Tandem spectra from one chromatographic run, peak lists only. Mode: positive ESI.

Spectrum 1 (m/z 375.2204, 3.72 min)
{"mz_values": [145.1017, 177.0870, 243.1746, 269.1505, 275.1606, 283.1705, 300.1381, 315.1924, 325.1753, 331.2274, 343.1951, 373.1815, 373.1880, 375.2164],
 "intensity_values": [8, 14, 8, 8, 9, 9, 8, 9, 10, 8, 15, 26, 16, 100]}

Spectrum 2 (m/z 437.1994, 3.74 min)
{"mz_values": [107.0163, 169.0977, 171.1216, 185.1032, 236.0959, 357.2086, 360.2295, 393.1775, 395.2235, 400.2385, 419.2380, 435.2161, 435.2459, 437.1931],
 "intensity_values": [8, 8, 7, 7, 7, 11, 10, 7, 7, 7, 8, 14, 17, 100]}

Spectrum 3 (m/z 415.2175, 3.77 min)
{"mz_values": [108.0871, 109.0655, 119.0853, 133.0699, 135.0789, 145.0664, 150.0639, 173.0947, 193.0827, 199.1534, 331.1495, 355.2290, 371.1885, 413.2077],
 "intensity_values": [11, 10, 100, 11, 17, 11, 11, 11, 10, 10, 10, 12, 11, 15]}

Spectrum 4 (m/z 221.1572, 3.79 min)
{"mz_values": [125.0977, 131.0787, 133.0988, 145.1037, 151.0743, 159.1167, 161.1338, 162.9718, 164.0905, 177.0932, 179.1434, 180.0708, 219.1326, 221.1550],
 "intensity_values": [6, 4, 13, 5, 8, 4, 16, 5, 4, 5, 4, 4, 4, 100]}

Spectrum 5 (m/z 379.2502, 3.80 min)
{"mz_values": [107.0882, 125.0532, 129.0717, 149.0590, 175.0842, 193.0817, 199.0746, 225.0969, 235.1491, 279.1497, 331.2285, 339.1881, 343.2265, 377.2277],
 "intensity_values": [36, 32, 31, 33, 36, 47, 33, 31, 43, 31, 62, 34, 44, 100]}

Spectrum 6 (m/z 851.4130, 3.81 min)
{"mz_values": [161.0592, 235.1033, 247.1223, 306.1235, 326.1597, 362.3582, 413.3263, 435.2284, 437.1945, 437.2676, 438.1967, 439.2021, 453.1657, 786.0786],
 "intensity_values": [4, 4, 4, 4, 4, 4, 5, 6, 100, 4, 36, 11, 5, 4]}

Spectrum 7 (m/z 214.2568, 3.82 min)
{"mz_values": [111.1213, 117.0666, 134.9501, 134.9755, 155.1010, 156.9947, 170.1128, 175.0864, 182.1023, 191.0859, 197.1923, 199.1190, 200.1056, 214.2544],
 "intensity_values": [4, 3, 5, 3, 4, 3, 3, 4, 4, 5, 3, 5, 5, 100]}

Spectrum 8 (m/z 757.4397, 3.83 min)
{"mz_values": [221.1678, 245.1149, 263.1739, 366.2456, 400.2213, 401.1765, 417.2268, 426.9652, 437.1934, 438.1940, 440.1985, 592.9393, 646.2554, 694.2188],
 "intensity_values": [9, 7, 7, 7, 8, 7, 10, 8, 100, 33, 12, 8, 7, 7]}

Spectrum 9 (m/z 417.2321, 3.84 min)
{"mz_values": [99.0430, 119.0884, 135.0816, 165.1239, 197.0974, 218.1256, 231.1117, 244.2173, 245.1192, 259.2083, 345.1613, 355.2225, 373.1977, 415.2115],
 "intensity_values": [29, 100, 48, 53, 28, 63, 27, 31, 42, 28, 35, 35, 49, 30]}

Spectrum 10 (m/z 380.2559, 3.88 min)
{"mz_values": [95.0625, 132.0879, 135.0493, 186.9747, 247.1496, 261.1186, 303.2368, 305.1800, 318.2312, 337.2016, 342.2214, 363.2658, 368.1360, 377.2222],
 "intensity_values": [90, 64, 62, 64, 74, 71, 64, 70, 65, 66, 100, 75, 69, 88]}

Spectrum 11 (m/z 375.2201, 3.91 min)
{"mz_values": [107.1415, 147.0784, 231.0996, 233.1060, 258.1895, 271.1639, 295.1681, 313.1809, 315.1939, 341.2108, 342.2168, 343.1866, 359.2227, 373.1995],
 "intensity_values": [19, 19, 20, 22, 22, 76, 42, 19, 24, 22, 24, 19, 19, 100]}

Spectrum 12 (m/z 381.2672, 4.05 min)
{"mz_values": [134.1080, 161.0970, 165.1317, 189.1249, 195.1446, 237.1574, 298.1114, 315.1989, 316.2122, 323.1350, 342.2075, 343.2254, 379.1853, 379.2444],
 "intensity_values": [15, 14, 14, 14, 15, 12, 13, 17, 12, 13, 14, 17, 50, 100]}

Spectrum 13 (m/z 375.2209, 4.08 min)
{"mz_values": [155.1187, 171.1188, 189.0886, 191.1375, 229.1204, 233.1147, 280.1345, 313.1823, 315.1497, 320.1551, 327.1581, 329.1715, 357.2052, 373.2029],
 "intensity_values": [29, 30, 50, 30, 46, 53, 29, 30, 37, 29, 64, 51, 70, 100]}

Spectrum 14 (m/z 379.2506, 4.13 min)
{"mz_values": [131.0879, 135.0832, 147.1173, 155.0914, 193.1378, 223.1372, 229.1203, 243.1354, 333.0998, 345.2100, 358.2097, 377.1877, 377.2306, 379.2475],
 "intensity_values": [9, 11, 8, 11, 9, 11, 10, 10, 9, 11, 10, 12, 49, 100]}

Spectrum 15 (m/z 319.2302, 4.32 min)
{"mz_values": [105.0371, 131.0817, 160.1129, 173.1334, 191.1465, 201.0411, 239.7408, 244.1006, 273.1905, 276.2063, 301.2209, 303.2318, 317.1693, 317.2119],
 "intensity_values": [39, 43, 36, 39, 39, 35, 34, 38, 39, 38, 52, 42, 55, 100]}

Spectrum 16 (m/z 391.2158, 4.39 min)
{"mz_values": [193.0826, 199.0731, 205.0830, 233.1160, 247.1326, 249.1077, 276.1300, 289.1413, 305.1276, 317.1714, 318.1810, 345.1665, 357.2010, 389.1952],
 "intensity_values": [36, 23, 29, 63, 20, 60, 30, 25, 27, 23, 26, 100, 21, 34]}

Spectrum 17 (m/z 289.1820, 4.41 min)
{"mz_values": [95.0880, 144.1116, 145.1008, 152.9431, 176.0814, 202.1174, 215.1825, 266.9768, 269.2930, 273.1847, 273.2153, 274.2205, 287.1872, 287.2149],
 "intensity_values": [56, 61, 71, 76, 62, 62, 64, 61, 64, 100, 68, 66, 67, 66]}

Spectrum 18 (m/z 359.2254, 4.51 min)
{"mz_values": [141.1676, 189.0564, 202.1399, 205.0923, 210.0133, 222.1721, 241.1775, 270.1646, 279.1757, 285.1476, 325.1733, 341.2136, 357.2077, 359.2202],
 "intensity_values": [11, 13, 11, 12, 12, 12, 12, 15, 12, 11, 15, 17, 88, 100]}

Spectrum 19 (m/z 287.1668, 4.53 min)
{"mz_values": [78.8848, 99.0768, 119.0316, 162.1010, 184.1459, 201.1670, 217.1979, 226.1785, 249.0742, 269.2267, 283.1591, 285.1938, 285.2796, 285.3016],
 "intensity_values": [44, 42, 48, 44, 42, 43, 43, 42, 40, 80, 44, 45, 100, 90]}

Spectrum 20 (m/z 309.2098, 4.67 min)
{"mz_values": [121.0618, 122.0783, 145.1030, 151.0708, 194.1266, 195.1377, 221.1084, 229.1315, 231.1325, 249.1469, 263.1589, 263.2339, 291.1885, 307.1955],
 "intensity_values": [100, 18, 15, 21, 28, 36, 18, 16, 19, 15, 20, 15, 39, 35]}

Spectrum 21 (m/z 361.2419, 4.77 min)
{"mz_values": [135.1160, 161.1334, 185.1375, 187.1206, 187.1483, 210.1335, 227.1812, 228.1233, 249.1860, 268.2121, 297.1854, 304.2310, 341.1375, 359.2178],
 "intensity_values": [12, 16, 10, 11, 12, 14, 11, 9, 10, 11, 15, 13, 17, 100]}

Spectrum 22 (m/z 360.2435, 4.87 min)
{"mz_values": [99.0792, 107.0873, 116.0499, 139.0544, 195.1125, 211.1580, 231.1351, 243.1378, 252.1841, 273.1932, 286.2419, 328.2129, 342.2270, 343.2218],
 "intensity_values": [55, 55, 56, 52, 81, 56, 52, 62, 56, 59, 52, 100, 55, 73]}

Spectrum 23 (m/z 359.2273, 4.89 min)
{"mz_values": [98.9673, 105.0700, 107.0903, 140.0510, 141.0770, 159.1274, 161.0984, 168.9954, 195.1183, 257.1528, 272.1718, 273.1902, 357.2100, 359.2225],
 "intensity_values": [29, 27, 25, 28, 27, 26, 26, 26, 26, 32, 30, 30, 41, 100]}

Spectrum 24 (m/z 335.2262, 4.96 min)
{"mz_values": [113.0586, 119.0820, 157.0928, 189.0876, 206.1282, 207.0987, 247.1353, 273.1796, 274.1903, 287.1637, 291.1855, 293.0835, 333.2128, 335.2223],
 "intensity_values": [13, 16, 18, 15, 21, 51, 18, 13, 18, 23, 14, 12, 28, 100]}

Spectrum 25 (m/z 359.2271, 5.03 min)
{"mz_values": [93.0384, 130.0809, 135.0859, 173.1327, 184.9422, 231.1379, 245.1493, 270.1679, 299.2100, 311.1599, 315.1925, 317.2338, 357.2077, 357.2824],
 "intensity_values": [28, 27, 28, 38, 28, 27, 28, 54, 26, 100, 34, 27, 34, 30]}

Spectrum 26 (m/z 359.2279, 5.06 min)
{"mz_values": [128.9375, 143.0833, 147.1284, 167.0808, 217.1315, 229.1382, 285.1752, 297.1782, 311.1632, 312.1641, 325.1790, 326.1805, 339.1946, 357.2059],
 "intensity_values": [31, 22, 24, 27, 23, 22, 32, 26, 100, 29, 43, 24, 30, 82]}

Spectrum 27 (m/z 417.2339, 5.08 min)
{"mz_values": [133.1024, 167.0725, 179.0676, 207.0998, 219.0999, 220.1024, 233.1155, 245.1127, 313.1786, 317.1416, 357.2137, 358.2021, 383.2148, 415.2237],
 "intensity_values": [16, 30, 18, 16, 100, 25, 15, 61, 13, 14, 29, 17, 18, 19]}

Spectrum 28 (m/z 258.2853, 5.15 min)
{"mz_values": [92.0622, 95.0855, 117.0725, 133.0564, 135.1182, 141.0937, 150.1384, 163.1046, 179.0832, 183.0343, 229.2152, 239.1794, 256.2601, 256.3008],
 "intensity_values": [45, 41, 40, 46, 42, 40, 46, 41, 46, 39, 39, 44, 46, 100]}

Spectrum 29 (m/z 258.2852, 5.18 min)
{"mz_values": [93.0708, 128.0735, 143.1013, 158.1750, 159.1297, 163.1450, 198.1308, 203.0758, 216.9324, 227.1082, 227.9515, 238.1953, 256.1645, 256.3056],
 "intensity_values": [79, 60, 69, 76, 65, 69, 79, 63, 64, 75, 71, 65, 63, 100]}

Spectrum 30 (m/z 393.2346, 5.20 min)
{"mz_values": [123.0420, 153.0553, 167.0687, 181.0816, 191.1093, 193.0845, 194.0864, 247.1310, 248.1357, 249.1095, 264.1338, 305.1346, 359.2170, 391.2087],
 "intensity_values": [12, 7, 7, 11, 6, 100, 18, 100, 16, 24, 9, 17, 9, 9]}

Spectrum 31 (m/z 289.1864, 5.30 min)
{"mz_values": [119.0845, 133.0695, 147.1132, 157.1054, 167.0939, 187.1544, 199.1124, 215.1477, 215.1830, 225.0345, 270.1787, 271.1737, 273.1035, 273.2217],
 "intensity_values": [85, 93, 80, 87, 76, 100, 85, 98, 85, 93, 82, 85, 82, 98]}

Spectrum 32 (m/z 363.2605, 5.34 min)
{"mz_values": [91.0547, 109.0640, 147.0793, 148.0895, 149.1275, 159.0864, 159.1133, 226.9454, 283.2178, 289.1770, 299.1990, 301.1762, 319.8948, 361.2363],
 "intensity_values": [7, 7, 7, 7, 7, 8, 12, 8, 7, 12, 9, 7, 7, 100]}

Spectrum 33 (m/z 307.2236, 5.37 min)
{"mz_values": [105.0605, 136.0765, 179.0697, 225.1952, 230.0036, 230.1485, 243.2053, 261.1718, 263.1739, 271.2389, 279.1811, 281.1788, 305.1530, 305.1790],
 "intensity_values": [48, 35, 49, 33, 34, 40, 43, 87, 46, 100, 79, 42, 84, 57]}

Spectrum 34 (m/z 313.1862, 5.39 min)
{"mz_values": [111.0782, 132.0936, 141.0774, 162.1320, 179.1380, 191.1857, 230.1575, 265.1824, 291.9197, 293.2141, 294.2323, 295.2193, 311.1662, 311.2079],
 "intensity_values": [51, 70, 54, 56, 54, 50, 57, 55, 55, 76, 65, 100, 53, 54]}

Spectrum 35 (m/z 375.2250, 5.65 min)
{"mz_values": [143.0714, 151.1144, 194.0907, 201.1274, 245.1198, 259.1279, 287.1254, 288.1296, 299.1635, 329.2057, 342.2146, 357.1998, 358.2026, 373.2006],
 "intensity_values": [5, 4, 9, 7, 6, 6, 100, 17, 9, 6, 6, 11, 6, 4]}

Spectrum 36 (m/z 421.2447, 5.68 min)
{"mz_values": [145.1005, 179.0723, 209.1157, 221.1147, 245.1631, 279.1666, 319.2025, 321.1385, 327.2382, 342.2169, 359.2178, 385.2299, 401.2805, 419.2439],
 "intensity_values": [23, 18, 26, 23, 34, 26, 28, 19, 24, 24, 25, 22, 100, 19]}

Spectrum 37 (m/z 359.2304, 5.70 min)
{"mz_values": [101.0598, 149.1034, 151.0373, 158.0694, 163.0762, 175.0703, 181.0524, 211.1602, 259.1623, 261.1507, 299.1934, 325.2404, 339.1781, 357.2044],
 "intensity_values": [26, 25, 42, 27, 40, 40, 25, 25, 25, 33, 34, 25, 28, 100]}

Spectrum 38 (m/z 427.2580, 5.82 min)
{"mz_values": [97.9678, 183.1274, 187.1063, 223.1434, 248.2526, 267.1371, 308.2933, 318.1218, 333.2850, 343.1758, 367.2241, 368.2253, 407.3271, 423.7113],
 "intensity_values": [8, 9, 7, 9, 8, 9, 9, 8, 11, 8, 100, 47, 11, 9]}

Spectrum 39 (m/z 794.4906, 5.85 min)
{"mz_values": [123.0465, 136.0628, 226.9608, 355.1958, 375.2133, 381.2489, 387.2388, 401.2236, 450.2118, 462.1729, 637.8566, 688.0204, 722.4140, 723.4067],
 "intensity_values": [57, 61, 61, 70, 47, 51, 47, 81, 46, 49, 64, 54, 100, 47]}

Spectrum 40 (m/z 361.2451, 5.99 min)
{"mz_values": [139.0753, 163.1091, 181.0962, 187.1448, 217.1207, 235.2321, 297.1956, 314.1925, 317.2059, 319.1204, 334.1849, 345.2398, 359.1426, 359.2177],
 "intensity_values": [37, 49, 31, 48, 38, 32, 40, 34, 38, 34, 34, 37, 36, 100]}

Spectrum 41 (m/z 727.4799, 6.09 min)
{"mz_values": [165.0943, 233.0827, 233.1465, 271.0299, 317.2039, 335.1227, 388.2613, 403.2842, 415.2288, 419.2357, 497.7534, 510.9824, 513.2921, 723.5151],
 "intensity_values": [74, 60, 59, 62, 64, 100, 59, 80, 89, 75, 60, 64, 59, 77]}

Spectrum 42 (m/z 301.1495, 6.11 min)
{"mz_values": [119.0832, 123.0861, 133.1046, 171.0043, 201.1236, 215.1888, 217.1573, 245.0774, 247.2568, 253.2140, 258.2732, 259.2582, 280.0977, 299.1393],
 "intensity_values": [46, 42, 45, 43, 43, 42, 49, 100, 50, 40, 53, 39, 40, 39]}

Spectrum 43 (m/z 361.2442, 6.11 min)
{"mz_values": [101.0558, 136.0533, 143.0825, 158.9635, 199.1114, 210.1033, 231.0971, 285.2352, 286.2317, 299.1998, 301.1402, 327.2272, 352.6715, 359.2168],
 "intensity_values": [25, 33, 42, 26, 26, 32, 52, 27, 28, 32, 86, 28, 29, 100]}

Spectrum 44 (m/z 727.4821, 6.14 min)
{"mz_values": [183.8091, 193.1216, 238.1483, 274.1530, 302.1346, 305.1423, 309.2043, 361.2315, 375.2082, 414.2754, 437.1996, 460.1878, 524.2155, 724.4829],
 "intensity_values": [47, 60, 49, 62, 49, 58, 61, 57, 69, 100, 47, 52, 60, 58]}

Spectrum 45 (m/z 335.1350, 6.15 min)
{"mz_values": [121.0670, 152.0795, 165.0888, 232.1426, 233.1491, 235.1490, 245.1558, 246.1604, 247.1593, 264.1365, 291.1869, 301.1394, 319.2231, 333.2026],
 "intensity_values": [11, 17, 10, 100, 25, 11, 19, 41, 11, 10, 10, 13, 10, 28]}

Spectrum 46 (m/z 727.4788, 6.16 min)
{"mz_values": [141.0999, 173.0975, 177.0856, 211.0732, 221.1477, 299.1425, 316.1376, 375.2178, 395.1942, 414.2759, 419.1722, 419.2598, 683.8766, 723.5432],
 "intensity_values": [56, 65, 56, 65, 56, 66, 91, 94, 59, 71, 91, 63, 59, 100]}

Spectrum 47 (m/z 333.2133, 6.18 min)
{"mz_values": [107.0466, 110.0349, 123.0411, 151.0720, 152.0791, 191.1050, 231.1370, 232.1439, 233.1453, 246.1569, 249.1448, 264.1300, 293.2081, 331.1844],
 "intensity_values": [4, 6, 6, 6, 8, 13, 4, 100, 13, 8, 4, 5, 6, 5]}

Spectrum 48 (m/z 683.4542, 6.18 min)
{"mz_values": [251.0879, 258.1541, 274.0739, 300.9069, 302.1851, 331.1976, 334.2131, 338.2294, 365.2829, 385.2323, 403.2235, 458.0199, 551.2097, 680.4901],
 "intensity_values": [59, 100, 68, 59, 59, 63, 75, 57, 69, 86, 61, 63, 66, 74]}

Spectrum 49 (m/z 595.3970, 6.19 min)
{"mz_values": [184.1086, 199.0917, 232.1477, 279.0564, 301.1472, 302.1955, 315.1974, 316.2085, 317.1132, 317.1991, 319.2253, 367.2285, 377.2307, 587.7416],
 "intensity_values": [41, 48, 50, 56, 63, 70, 100, 43, 71, 59, 72, 44, 60, 49]}

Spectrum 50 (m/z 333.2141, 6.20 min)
{"mz_values": [151.0731, 191.1038, 206.1237, 222.1230, 232.1437, 233.1488, 257.1038, 263.1649, 264.1345, 273.1498, 287.1618, 288.1600, 315.2002, 322.3014],
 "intensity_values": [20, 16, 13, 11, 100, 21, 9, 9, 10, 52, 18, 26, 11, 10]}

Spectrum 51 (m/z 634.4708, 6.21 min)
{"mz_values": [217.1603, 227.0925, 240.9567, 273.1857, 285.1615, 301.1379, 312.2380, 323.1877, 353.1836, 355.1985, 356.1913, 357.1861, 358.1987, 359.2177],
 "intensity_values": [30, 27, 29, 26, 26, 100, 28, 29, 28, 42, 42, 27, 26, 40]}

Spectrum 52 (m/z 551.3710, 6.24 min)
{"mz_values": [168.0830, 170.0930, 201.1492, 211.1400, 223.1614, 227.1315, 239.1074, 313.2478, 333.2177, 405.7567, 441.2922, 495.6691, 512.2826, 549.2854],
 "intensity_values": [70, 72, 75, 73, 65, 80, 65, 66, 69, 69, 100, 75, 87, 96]}

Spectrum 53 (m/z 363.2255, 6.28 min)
{"mz_values": [131.0828, 163.0836, 172.0968, 177.1309, 185.1288, 203.1398, 232.1396, 273.1521, 299.1985, 301.2170, 319.2374, 327.2433, 360.2252, 361.2352],
 "intensity_values": [24, 24, 25, 27, 24, 27, 53, 29, 33, 56, 22, 37, 35, 100]}

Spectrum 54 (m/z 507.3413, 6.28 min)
{"mz_values": [127.0463, 166.0275, 209.1358, 229.0154, 236.0625, 243.1296, 255.0930, 256.2721, 371.2085, 403.2522, 463.2640, 463.4653, 469.3083, 505.3541],
 "intensity_values": [63, 71, 63, 59, 73, 57, 100, 55, 58, 58, 61, 72, 55, 61]}

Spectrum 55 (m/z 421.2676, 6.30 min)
{"mz_values": [178.1002, 221.1152, 222.1136, 235.1311, 247.1293, 275.1584, 276.1632, 333.1638, 334.1712, 383.2169, 387.2493, 418.3845, 419.1806, 419.2742],
 "intensity_values": [23, 100, 25, 27, 25, 68, 24, 37, 18, 23, 33, 20, 36, 57]}

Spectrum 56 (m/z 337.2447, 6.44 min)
{"mz_values": [137.0599, 137.1292, 147.0793, 157.1012, 195.1140, 206.0891, 207.0996, 208.1020, 245.1932, 278.2505, 291.1968, 319.2231, 335.1397, 335.2146],
 "intensity_values": [3, 3, 4, 3, 3, 5, 100, 12, 3, 3, 4, 7, 3, 3]}

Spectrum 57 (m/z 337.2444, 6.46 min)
{"mz_values": [82.8680, 155.1058, 163.1469, 165.1809, 181.0817, 207.0989, 208.1004, 271.1627, 289.1746, 291.1950, 297.2622, 298.2213, 319.2191, 333.2065],
 "intensity_values": [3, 4, 3, 3, 4, 100, 7, 4, 6, 3, 4, 3, 11, 4]}

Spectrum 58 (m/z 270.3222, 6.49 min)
{"mz_values": [146.9346, 157.1004, 171.1167, 173.0872, 182.1005, 193.0498, 197.1121, 207.1151, 225.0793, 227.0415, 227.1674, 230.2542, 248.1273, 253.2141],
 "intensity_values": [72, 96, 80, 74, 84, 74, 82, 74, 80, 98, 80, 100, 86, 82]}

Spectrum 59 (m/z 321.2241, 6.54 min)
{"mz_values": [107.0871, 131.0828, 157.0906, 176.0576, 192.1886, 196.0525, 234.1934, 273.1906, 275.1981, 289.1363, 303.2360, 305.2514, 310.2237, 319.2246],
 "intensity_values": [4, 6, 4, 5, 4, 4, 7, 10, 4, 4, 6, 6, 4, 100]}

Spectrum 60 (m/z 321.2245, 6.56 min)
{"mz_values": [106.0787, 139.9212, 147.0218, 179.0959, 189.0877, 201.1310, 221.0833, 240.0470, 273.1886, 274.1861, 276.2132, 277.2169, 294.6906, 319.2249],
 "intensity_values": [6, 8, 6, 5, 9, 6, 6, 6, 7, 8, 6, 16, 6, 100]}

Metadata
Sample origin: Cyanobacteria
Acquired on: maXis
Study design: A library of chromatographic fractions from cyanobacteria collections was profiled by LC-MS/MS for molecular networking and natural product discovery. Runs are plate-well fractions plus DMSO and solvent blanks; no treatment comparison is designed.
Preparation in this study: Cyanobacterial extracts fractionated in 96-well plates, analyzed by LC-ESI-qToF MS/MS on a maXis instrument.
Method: LC-ESI-qToF MS/MS, maXis
Title: Cyanobacteria
